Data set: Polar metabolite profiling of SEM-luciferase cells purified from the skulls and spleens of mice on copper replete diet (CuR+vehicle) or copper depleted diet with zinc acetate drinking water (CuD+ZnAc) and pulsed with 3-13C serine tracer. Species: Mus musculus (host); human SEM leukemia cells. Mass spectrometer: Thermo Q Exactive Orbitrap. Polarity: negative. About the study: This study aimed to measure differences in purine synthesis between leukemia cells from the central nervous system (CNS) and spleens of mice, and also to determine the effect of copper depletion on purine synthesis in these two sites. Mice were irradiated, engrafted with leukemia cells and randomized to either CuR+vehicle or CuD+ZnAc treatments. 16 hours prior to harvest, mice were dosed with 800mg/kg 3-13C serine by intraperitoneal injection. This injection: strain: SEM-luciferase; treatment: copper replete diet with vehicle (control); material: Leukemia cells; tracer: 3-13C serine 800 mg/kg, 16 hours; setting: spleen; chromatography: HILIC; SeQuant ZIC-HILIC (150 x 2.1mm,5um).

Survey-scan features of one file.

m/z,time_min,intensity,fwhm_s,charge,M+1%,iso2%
229.977,9.85,5.0e5,9,-,-,-
172.026,9.85,4.9e5,40,-,-,-
233.079,9.85,4.7e5,16,-,-,-
187.025,9.85,3.0e5,75,-,-,-
749.861,9.85,2.3e5,8,-,-,-
555.867,9.85,2.2e5,9,-,-,-
158.926,9.87,4.3e6,15,-,-,-
492.944,9.87,3.3e6,21,-,-,-
390.902,9.87,2.2e6,10,-,-,-
198.918,9.87,1.6e6,22,-,-,-
103.004,9.87,1.3e6,18,-,-,-
629.901,9.87,1.1e6,10,-,-,-
291.084,9.87,7.0e5,16,-,-,-
254.914,9.87,6.4e5,22,-,-,-
219.063,9.87,6.0e5,18,-,-,-
553.904,9.87,5.3e5,9,-,-,-
463.065,9.87,5.3e5,11,-,-,-
414.847,9.87,4.4e5,10,-,-,-
517.999,9.87,4.3e5,9,-,-,-
246.074,9.87,4.3e5,15,-,-,-
421.026,9.87,4.1e5,11,-,-,-
298.047,9.87,3.6e5,9,-,-,-
228.029,9.87,2.6e5,17,-,-,-
290.001,9.87,2.4e5,9,-,-,-
314.906,9.89,3.8e6,16,-,-,-
154.004,9.89,5.8e5,9,-,-,-
378.014,9.89,5.1e5,13,-,-,-
512.824,9.89,4.7e5,9,-,-,-
140.977,9.89,3.9e5,20,-,-,-
421.041,9.89,3.7e5,38,-,-,-
210.983,9.89,3.4e5,52,-,-,-
226.013,9.89,2.8e5,14,-,-,-
215.978,9.89,2.5e5,10,-,-,-
296.983,9.89,2.2e5,8,-,-,-
412.884,9.90,2.0e6,15,-,-,-
96.967,9.90,1.3e6,13,-,-,-
280.036,9.90,1.3e6,24,-,-,-
193.008,9.90,4.5e5,40,-,-,-
197.999,9.90,4.4e5,11,-,-,-
136.963,9.90,3.3e5,17,-,-,-
266.089,9.90,2.2e5,10,-,-,-
366.972,9.90,2.2e5,11,-,-,-
420.023,9.92,4.5e6,13,-,-,-
357.001,9.92,1.8e6,16,-,-,-
270.987,9.92,1.3e6,25,-,-,-
197.979,9.92,1.1e6,26,-,-,-
96.974,9.92,6.7e5,10,-,-,-
423.163,9.92,4.0e5,18,-,-,-
314.994,9.92,3.5e5,17,-,-,-
175.088,9.92,2.3e5,14,-,-,-
125.036,9.92,2.2e5,9,-,-,-
377.018,9.94,1.9e6,13,-,-,-
393.013,9.94,1.5e6,15,-,-,-
261.110,9.94,1.3e6,13,-,-,-
118.952,9.94,8.8e5,30,-,-,-
395.029,9.94,7.6e5,10,-,-,-
177.005,9.94,7.2e5,16,-,-,-
376.022,9.94,5.4e5,10,-,-,-
324.067,9.94,4.2e5,11,-,-,-
392.017,9.94,3.8e5,15,-,-,-
359.088,9.94,3.2e5,9,-,-,-
149.046,9.94,2.9e5,11,-,-,-
493.946,9.96,5.4e5,18,-,-,-
337.042,9.96,5.3e5,18,-,-,-
453.090,9.96,3.8e5,20,-,-,-
320.076,9.96,3.7e5,14,-,-,-
394.033,9.96,3.2e5,8,-,-,-
330.880,9.96,2.5e5,9,-,-,-
133.009,9.98,2.3e6,6,-,-,-
401.017,9.98,2.1e6,17,-,-,-
277.034,9.98,1.6e6,12,-,-,-
361.023,9.98,4.2e5,21,-,-,-
422.076,9.98,4.0e5,15,-,-,-
525.943,9.98,3.9e5,17,-,-,-
327.181,9.98,2.3e5,8,-,-,-
319.013,10.00,4.0e6,12,-,-,-
133.008,10.00,1.0e6,10,-,-,-
225.062,10.00,5.6e5,15,-,-,-
119.017,10.00,3.3e5,12,-,-,-
298.025,10.00,3.0e5,29,-,-,-
230.992,10.02,9.9e5,12,-,-,-
215.033,10.02,7.9e5,15,-,-,-
137.025,10.02,5.0e5,21,-,-,-
185.010,10.02,4.2e5,55,-,-,-
407.085,10.02,4.1e5,21,-,-,-
217.031,10.02,3.5e5,14,-,-,-
113.036,10.02,2.9e5,8,-,-,-
247.027,10.02,2.8e5,12,-,-,-
168.031,10.02,2.3e5,8,-,-,-
107.996,10.02,2.0e5,7,-,-,-
351.039,10.04,3.7e6,16,1,12,-
161.046,10.04,3.1e6,20,-,-,-
71.014,10.04,2.4e6,16,-,-,-
332.032,10.04,2.0e6,17,-,-,-
336.063,10.04,1.5e6,13,-,-,-
318.016,10.04,1.1e6,10,-,-,-
350.042,10.04,9.8e5,14,-,-,-
125.025,10.04,8.0e5,22,-,-,-
434.040,10.04,6.1e5,13,-,-,-
351.028,10.04,5.6e5,21,-,-,-
276.988,10.04,4.4e5,24,-,-,-
130.088,10.04,3.8e5,23,-,-,-
187.098,10.04,3.5e5,51,-,-,-
294.985,10.04,3.3e5,18,-,-,-
441.071,10.04,3.2e5,20,-,-,-
139.023,10.04,2.1e5,14,-,-,-
305.033,10.06,1.2e6,17,-,-,-
222.063,10.06,1.1e6,20,-,-,-
152.996,10.06,1.1e6,47,-,-,-
239.078,10.06,8.1e5,12,-,-,-
299.016,10.06,5.9e5,17,-,-,-
320.016,10.06,5.3e5,7,-,-,-
321.028,10.06,2.2e5,15,-,-,-
155.000,10.08,3.7e6,6,-,-,-
252.974,10.08,1.2e6,9,-,-,-
96.978,10.08,4.7e5,448,-,-,-
402.021,10.08,4.5e5,10,-,-,-
198.018,10.08,3.4e5,13,-,-,-
296.016,10.08,3.3e5,9,-,-,-
227.203,10.08,3.0e5,15,-,-,-
321.002,10.08,3.0e5,33,-,-,-
504.059,10.08,2.7e5,7,-,-,-
104.036,10.08,2.6e5,21,-,-,-
426.043,10.08,2.5e5,13,-,-,-
91.040,10.08,2.2e5,25,-,-,-
132.974,10.10,8.9e5,14,-,-,-
133.023,10.10,6.1e5,10,-,-,-
159.011,10.10,4.5e5,14,-,-,-
275.039,10.10,3.5e5,7,-,-,-
162.050,10.10,3.0e5,8,-,-,-
301.021,10.10,2.9e5,13,-,-,-
195.030,10.10,2.8e5,25,-,-,-
665.110,10.10,2.4e5,7,-,-,-
159.067,10.10,1.7e5,9,-,-,-
317.033,10.12,4.1e6,15,1,13,16
221.061,10.12,3.2e6,16,-,-,-
133.057,10.12,7.7e5,6,-,-,-
133.004,10.12,4.3e5,7,-,-,-
738.987,10.12,3.8e5,10,-,-,-
481.066,10.12,2.8e5,14,-,-,-
170.994,10.13,2.6e6,17,-,-,-
303.037,10.13,1.6e6,20,1,21,-
543.032,10.13,1.1e6,13,-,-,-
316.037,10.13,9.0e5,15,-,-,-
308.993,10.13,6.2e5,9,-,-,-
83.025,10.13,3.7e5,73,-,-,-
465.071,10.13,3.5e5,10,-,-,-
314.021,10.13,3.3e5,8,-,-,-
684.054,10.13,3.3e5,7,-,-,-
133.034,10.13,2.4e5,8,-,-,-
315.018,10.15,1.6e6,12,-,-,-
307.032,10.15,1.5e6,16,-,-,-
174.013,10.15,9.2e5,29,-,-,-
141.020,10.15,6.4e5,29,-,-,-
641.010,10.15,4.0e5,13,-,-,-
213.041,10.15,3.6e5,16,-,-,-
172.002,10.15,3.1e5,22,-,-,-
373.024,10.15,2.3e5,10,-,-,-
365.038,10.17,1.7e6,15,-,-,-
629.139,10.17,1.7e6,14,1,26,-
309.048,10.17,7.8e5,22,-,-,-
461.059,10.17,6.2e5,13,-,-,-
565.015,10.17,5.8e5,12,-,-,-
198.005,10.17,3.6e5,17,-,-,-
662.992,10.17,3.3e5,8,-,-,-
377.074,10.17,1.9e5,16,-,-,-
323.063,10.19,3.0e6,32,-,-,-
432.560,10.19,8.3e5,10,-,-,-
467.036,10.19,6.5e5,15,-,-,-
866.131,10.19,6.4e5,14,1,44,-
175.018,10.19,5.8e5,46,-,-,-
396.973,10.19,4.8e5,40,-,-,-
539.071,10.19,4.5e5,18,-,-,-
564.965,10.19,4.3e5,14,-,-,-
306.084,10.19,2.9e5,8,-,-,-
380.053,10.19,2.8e5,6,-,-,-
163.062,10.19,2.3e5,17,-,-,-
131.024,10.19,2.1e5,20,-,-,-
180.031,10.19,2.1e5,10,-,-,-
170.009,10.19,1.7e5,7,-,-,-
382.552,10.21,2.1e6,15,2,36,-
447.060,10.21,1.5e6,14,1,19,-
277.039,10.21,6.2e5,9,-,-,-
380.066,10.21,6.2e5,18,-,-,-
222.024,10.21,4.6e5,13,-,-,-
154.063,10.21,4.1e5,33,-,-,-
197.913,10.21,3.0e5,24,-,-,-
568.984,10.21,2.8e5,13,-,-,-
235.047,10.21,1.8e5,7,-,-,-
168.991,10.23,2.6e6,14,-,-,-
182.014,10.23,6.2e5,14,-,-,-
257.031,10.23,4.3e5,18,-,-,-
171.030,10.23,3.2e5,25,-,-,-
263.041,10.23,3.0e5,7,-,-,-
493.066,10.23,2.9e5,6,-,-,-
254.699,10.23,2.8e5,10,-,-,-
284.269,10.23,2.6e5,112,-,-,-
388.022,10.23,2.3e5,10,-,-,-
226.182,10.23,2.2e5,12,-,-,-
348.027,10.25,3.8e6,24,-,-,-
